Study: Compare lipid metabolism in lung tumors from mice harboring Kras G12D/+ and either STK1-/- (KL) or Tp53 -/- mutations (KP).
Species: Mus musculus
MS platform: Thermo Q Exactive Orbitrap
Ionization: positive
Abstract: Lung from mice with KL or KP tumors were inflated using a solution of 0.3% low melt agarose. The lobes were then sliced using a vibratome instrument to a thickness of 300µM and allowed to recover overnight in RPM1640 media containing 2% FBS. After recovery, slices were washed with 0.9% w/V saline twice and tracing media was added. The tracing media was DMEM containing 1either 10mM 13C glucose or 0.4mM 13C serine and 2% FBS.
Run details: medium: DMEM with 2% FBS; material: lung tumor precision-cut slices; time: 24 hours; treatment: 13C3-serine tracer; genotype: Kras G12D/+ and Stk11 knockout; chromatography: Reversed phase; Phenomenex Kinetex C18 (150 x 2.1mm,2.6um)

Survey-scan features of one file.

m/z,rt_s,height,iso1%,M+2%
668.582,901,9.2e5,-,-
917.698,902,5.0e6,69,-
912.873,902,2.0e6,60,27
623.503,902,1.6e6,-,-
666.666,902,1.4e6,32,-
955.771,902,1.1e6,-,-
664.660,902,9.2e5,-,-
665.663,902,7.0e5,-,-
1533.401,903,1.7e6,-,-
865.711,903,1.3e6,-,-
615.626,904,3.5e6,49,28
1556.400,904,1.6e6,59,-
675.635,904,1.5e6,-,-
1304.295,904,3.9e6,-,-
688.600,904,1.8e6,-,-
710.695,904,1.3e6,56,-
1535.412,904,1.0e6,-,-
1322.263,905,7.7e6,108,95
1552.366,905,4.3e6,76,36
1529.380,905,3.9e6,115,93
1455.365,905,1.5e6,93,-
614.623,905,5.9e6,-,-
602.623,905,9.6e5,59,-
674.632,906,4.7e6,-,-
709.692,906,2.2e6,-,-
1305.298,906,1.3e6,-,-
1536.417,906,9.1e5,77,-
1551.362,906,3.0e6,-,-
1477.347,906,1.9e6,93,76
1555.393,906,1.6e6,-,-
689.603,906,1.0e6,55,-
1558.404,906,1.0e6,-,-
1512.422,906,8.1e5,83,-
1532.393,907,2.1e6,-,-
1534.408,907,1.3e6,-,-
1457.371,907,9.8e5,-,-
915.850,907,9.0e5,-,-
608.633,908,7.7e6,43,9
908.709,908,7.6e5,-,-
787.669,908,7.1e5,-,-
556.529,909,5.9e6,35,9
754.691,909,1.1e6,-,-
870.745,910,1.6e6,-,-
912.840,910,1.4e6,-,-
921.730,910,1.0e6,-,-
551.503,910,4.9e6,-,-
1350.372,910,3.1e6,119,-
1353.370,910,2.6e6,74,49
924.741,910,7.5e5,-,-
718.597,910,7.0e5,-,-
565.555,911,6.3e6,36,8
908.827,911,1.5e6,91,96
1467.006,911,1.5e6,96,-
914.848,911,1.0e6,-,-
698.641,911,1.0e6,71,47
583.566,911,7.5e6,40,-
831.666,911,6.1e6,39,16
679.669,911,1.6e6,25,-
1449.979,911,1.5e6,96,54
984.801,911,1.1e6,-,-
858.717,911,9.5e5,-,-
844.688,911,9.3e5,-,-
620.633,912,2.1e6,44,-
852.765,912,1.6e6,-,-
913.843,912,1.1e6,-,-
926.744,912,8.9e5,-,-
598.577,912,8.2e5,-,-
911.838,913,1.1e6,-,-
852.645,913,1.0e6,77,-
762.601,913,8.1e5,-,-
1352.371,913,3.8e6,-,-
905.756,913,3.6e6,50,-
552.506,913,2.2e6,-,-
1002.848,913,1.4e6,-,-
1628.478,913,1.3e6,83,-
1471.962,913,9.6e5,-,-
1469.013,913,8.6e5,-,-
1040.770,913,8.4e5,81,-
1356.370,913,7.9e5,-,-
793.569,913,7.4e5,-,-
1707.449,913,7.2e5,-,-
732.613,914,1.0e6,-,-
856.715,914,8.6e5,-,-
958.879,914,4.0e6,-,-
920.310,914,1.5e6,81,58
859.794,914,9.2e5,-,-
695.601,914,7.9e5,-,-
985.803,914,7.7e5,-,-
716.633,915,7.1e6,-,-
718.635,915,1.9e6,47,-
1627.475,915,1.4e6,-,-
872.734,915,1.2e6,53,-
907.762,915,9.6e5,-,-
810.718,915,7.6e5,-,-
659.597,915,2.4e6,45,-
843.685,915,2.0e6,-,-
828.713,916,4.3e6,-,-
959.881,916,3.0e6,-,-
858.790,916,1.5e6,-,-
694.597,916,1.3e6,-,-
856.678,916,8.3e5,-,-
864.777,916,8.1e5,-,-
880.716,916,7.4e5,-,-
717.637,916,4.0e6,-,-
936.792,916,4.0e6,29,-
674.608,916,1.3e6,-,-
1033.898,916,1.1e6,-,-
939.740,917,1.1e6,87,-
979.842,918,2.5e6,70,-
647.458,918,1.1e6,-,-
642.603,918,7.6e6,42,10
808.775,918,4.2e6,-,-
921.694,918,1.3e6,77,-
647.558,918,1.1e6,50,-
847.678,919,1.1e6,-,-
917.826,919,9.2e5,-,-
1032.894,919,1.2e6,-,-
984.886,920,1.3e6,-,-
832.775,920,6.1e6,-,-
535.508,920,8.9e5,-,-
809.705,920,8.0e5,-,-
908.805,921,2.3e6,-,-
786.415,921,7.7e5,-,-
809.778,922,2.8e6,31,-
1022.816,922,1.7e6,-,-
905.777,922,1.6e6,-,-
1056.895,922,9.3e5,-,-
602.599,922,1.2e6,-,-
661.537,922,9.7e5,-,-
833.778,923,3.6e6,31,-
919.715,923,1.9e6,65,-
904.774,923,2.3e6,-,-
810.754,923,1.8e6,-,-
928.796,923,9.6e5,69,-
945.760,923,9.4e5,-,-
906.782,923,7.7e5,-,-
969.730,923,7.3e5,-,-
884.767,924,6.0e6,58,-
605.548,924,3.5e6,32,-
953.756,924,2.6e6,81,-
985.888,924,2.0e6,-,-
947.709,924,1.1e6,78,-
890.756,924,9.2e5,-,-
1026.847,924,7.6e5,-,-
675.610,924,7.5e5,-,-
909.807,924,1.5e6,-,-
893.827,924,1.3e6,-,-
601.595,925,7.0e6,-,-
887.745,925,4.5e6,66,24
646.649,925,1.4e6,55,-
902.746,925,9.9e5,-,-
952.775,925,3.6e6,63,24
895.834,925,1.0e6,-,-
897.840,925,9.2e5,-,-
987.894,925,8.2e5,50,-
537.524,926,4.2e6,-,-
890.848,926,2.0e6,-,-
894.830,926,1.1e6,-,-
609.524,926,1.1e6,-,-
669.621,926,9.0e5,-,-
790.694,926,7.4e5,-,-
966.754,926,5.4e6,66,-
881.757,926,4.6e6,39,-
983.882,926,3.2e6,-,-
885.830,926,2.0e6,-,-
665.663,926,1.1e6,40,-
811.757,926,9.6e5,-,-
848.682,926,7.0e5,-,-
676.623,927,6.3e6,-,-
1558.408,927,7.8e5,-,-
659.596,927,2.4e6,50,-
946.725,927,1.7e6,-,-
633.581,927,1.5e6,-,-
668.618,928,2.0e6,-,-
888.811,928,7.3e5,-,-
681.578,928,7.0e5,-,-
674.641,928,3.7e6,-,-
1308.326,928,3.5e6,-,-
677.627,928,2.9e6,29,-
865.764,928,2.4e6,-,-
1536.420,928,1.9e6,74,76
538.527,928,1.8e6,-,-
891.820,928,9.6e5,-,-
1310.333,928,8.4e5,-,-
1559.416,928,7.7e5,90,56
1557.402,928,7.7e5,-,-
1304.311,928,7.0e5,-,-
675.645,929,3.7e6,-,-
892.854,929,1.7e6,-,-
1514.437,929,1.2e6,103,-
897.730,929,1.1e6,-,-
582.544,929,8.8e5,-,-
896.836,929,8.2e5,-,-
901.744,929,7.8e5,-,-
884.827,929,1.6e6,-,-
1328.302,929,1.5e6,106,106
1534.414,929,1.3e6,124,-
1425.979,929,9.0e5,-,-
1529.373,929,7.2e5,91,-
676.647,930,7.2e6,38,-
636.655,930,7.2e6,31,-
756.613,930,6.9e6,54,-
1306.319,930,3.3e6,108,-
887.837,930,2.5e6,-,-
1309.330,930,2.2e6,-,-
1305.316,930,1.6e6,-,-
892.823,930,8.4e5,-,-
713.714,930,8.0e5,-,-
1533.407,930,7.1e5,-,-
699.677,930,2.2e6,47,-
712.587,930,1.4e6,45,-
1513.434,930,1.3e6,-,-
947.729,930,9.8e5,-,-
758.619,931,1.1e6,-,-
660.664,931,8.0e5,-,-
889.844,932,2.8e6,-,-
1443.006,932,1.3e6,80,46
1426.983,932,1.0e6,45,-
578.512,932,8.5e5,42,-
1531.385,932,8.0e5,86,-
801.697,933,7.3e5,-,-
918.828,933,7.2e5,-,-
910.824,933,7.0e5,-,-
846.751,933,2.0e6,-,-
606.544,933,9.0e5,-,-
890.817,933,8.4e5,-,-
696.686,933,8.3e5,65,-
899.701,933,7.3e5,-,-
909.822,933,7.0e5,-,-
820.729,934,8.0e6,-,-
982.879,934,5.0e6,-,-
891.851,934,2.5e6,-,-
888.840,934,2.3e6,-,-
847.754,934,1.9e6,-,-
845.748,934,1.7e6,-,-
893.857,934,1.7e6,58,66
591.571,934,1.4e6,42,-
836.734,934,1.4e6,-,-
986.890,934,1.4e6,-,-
866.766,934,1.4e6,-,-
900.740,934,1.3e6,-,-
627.611,934,1.1e6,-,-
903.719,934,9.1e5,-,-
886.833,934,1.9e6,-,-
609.581,934,1.6e6,41,-
573.487,934,7.3e5,36,-
889.814,934,7.2e5,-,-
906.810,934,7.0e5,59,-
828.743,935,6.1e6,-,-
830.750,935,1.2e6,-,-
913.667,935,8.8e5,-,-
680.682,935,7.7e6,40,7
678.675,935,4.7e6,-,-
897.693,935,3.1e6,-,-
780.707,935,2.1e6,-,-
823.678,935,2.0e6,55,-
679.679,936,4.6e6,-,-
878.759,936,2.7e6,-,-
626.608,936,2.3e6,-,-
867.812,936,1.0e6,-,-
521.456,936,8.7e5,-,-
821.732,936,1.9e6,-,-
1057.295,936,1.4e6,63,-
915.740,936,1.2e6,-,-
571.471,936,8.2e5,-,-
898.699,937,1.8e6,-,-
837.735,937,8.4e5,-,-
829.746,937,3.7e6,-,-
1054.295,937,2.2e6,100,-
1056.294,938,2.5e6,-,-
926.796,938,1.2e6,-,-
855.727,938,1.1e6,-,-
781.710,938,1.1e6,-,-
1735.550,938,7.3e5,91,-
933.809,938,1.3e6,-,-
864.802,939,1.1e6,44,-
932.807,940,1.7e6,-,-
697.588,940,1.5e6,-,-
945.720,940,7.0e5,-,-
622.649,940,1.9e6,57,-
728.633,940,1.8e6,61,-
895.706,940,1.6e6,-,-
857.746,941,8.0e5,-,-
839.751,941,7.4e5,-,-
919.758,941,7.2e6,36,-
694.639,942,3.5e6,-,-
782.628,942,8.6e5,53,-
688.587,942,7.8e5,66,-
732.613,943,5.5e6,48,-
695.638,944,1.2e6,-,-
768.648,944,9.2e5,56,-
944.825,944,8.9e5,85,-
812.735,944,1.0e6,-,-
1017.772,945,4.3e6,32,14
914.792,945,3.4e6,57,52
698.592,945,8.5e5,-,-
734.618,945,8.5e5,-,-
800.685,945,7.4e5,-,-
898.726,945,2.3e6,-,-
553.509,945,9.4e5,-,-
893.699,946,7.5e6,67,-
743.652,946,4.8e6,32,-
977.756,946,3.4e6,-,-
880.734,946,2.6e6,-,-
834.717,946,1.8e6,59,-
602.623,946,9.7e5,-,-
813.736,946,8.9e5,-,-
762.600,946,7.8e5,-,-
862.748,946,1.3e6,69,-
956.807,946,1.2e6,-,-
1451.994,947,1.0e6,88,-
904.788,947,8.4e5,-,-
799.680,947,1.4e6,-,-
1785.489,947,7.0e5,-,-
1016.770,948,5.4e6,-,-
742.649,948,8.1e6,-,-
902.780,948,5.9e6,-,-
978.760,948,2.4e6,40,-
1469.021,948,1.7e6,-,-
899.728,948,1.6e6,-,-
1730.516,948,1.6e6,-,-
1782.477,948,1.1e6,-,-
1473.976,948,7.7e5,-,-
896.704,948,7.5e5,-,-
1732.461,949,2.8e6,92,58
1784.484,949,1.0e6,-,-
957.808,949,8.7e5,-,-
601.519,949,8.9e5,-,-
1727.506,950,3.5e6,118,93
1002.759,950,9.3e5,-,-
670.597,950,9.2e5,-,-
599.503,950,4.1e6,43,-
1470.025,950,1.4e6,52,-
877.783,950,1.1e6,-,-
905.759,951,8.3e5,-,-
917.799,951,7.5e5,-,-
903.784,952,3.6e6,-,-
855.744,952,2.8e6,64,-
714.603,952,2.3e6,-,-
810.718,952,1.8e6,63,-
748.527,952,7.2e5,-,-
630.618,952,3.7e6,55,-
811.669,952,3.1e6,-,-
761.588,952,2.6e6,-,-
762.601,952,2.4e6,-,-
720.590,952,2.4e6,-,-
920.767,952,2.2e6,-,-
703.574,952,2.2e6,56,-
704.522,952,2.1e6,-,-
724.527,952,1.7e6,35,-
578.522,952,1.6e6,-,-
678.506,952,1.4e6,-,-
810.599,952,1.2e6,-,-
756.553,952,1.1e6,-,-
901.725,952,1.0e6,-,-
786.599,952,1.0e6,-,-
837.548,952,9.9e5,-,-
1001.755,952,8.9e5,-,-
1777.521,953,1.8e6,70,-
625.518,953,1.3e6,-,-
715.606,953,1.4e6,-,-
1780.532,953,7.8e5,-,-
671.601,953,7.1e5,-,-
943.715,954,3.1e6,-,-
824.655,954,3.1e6,62,-
860.733,954,1.3e6,-,-
965.810,954,8.8e5,-,-
952.795,955,2.1e6,78,-
886.749,956,8.9e5,-,-
957.847,956,2.5e6,-,-
944.717,956,2.2e6,-,-
758.629,956,1.8e6,51,-
1783.480,956,1.3e6,-,-
861.737,956,8.1e5,-,-
932.835,957,2.0e6,-,-
801.697,957,7.5e5,-,-
838.749,957,1.2e6,-,-
961.767,957,9.3e5,-,-
820.704,957,7.3e5,-,-
961.804,958,2.1e6,-,-
964.807,958,1.3e6,-,-
915.741,958,7.6e5,-,-
1703.506,959,2.4e6,115,78
1753.520,959,8.6e5,-,-
627.534,959,7.4e5,48,-
960.800,959,2.8e6,-,-
720.649,959,2.4e6,-,-
933.838,959,8.8e5,-,-
945.720,959,8.5e5,-,-
948.712,959,8.1e5,-,-
939.858,959,8.0e5,-,-
960.764,959,7.8e5,-,-
895.757,960,6.1e6,-,-
929.747,960,3.9e6,-,-
839.752,960,9.7e5,-,-
1709.464,960,1.3e6,68,35
912.765,961,1.5e6,-,-
1754.525,961,1.2e6,-,-
947.708,961,1.1e6,-,-
685.612,962,7.6e5,-,-
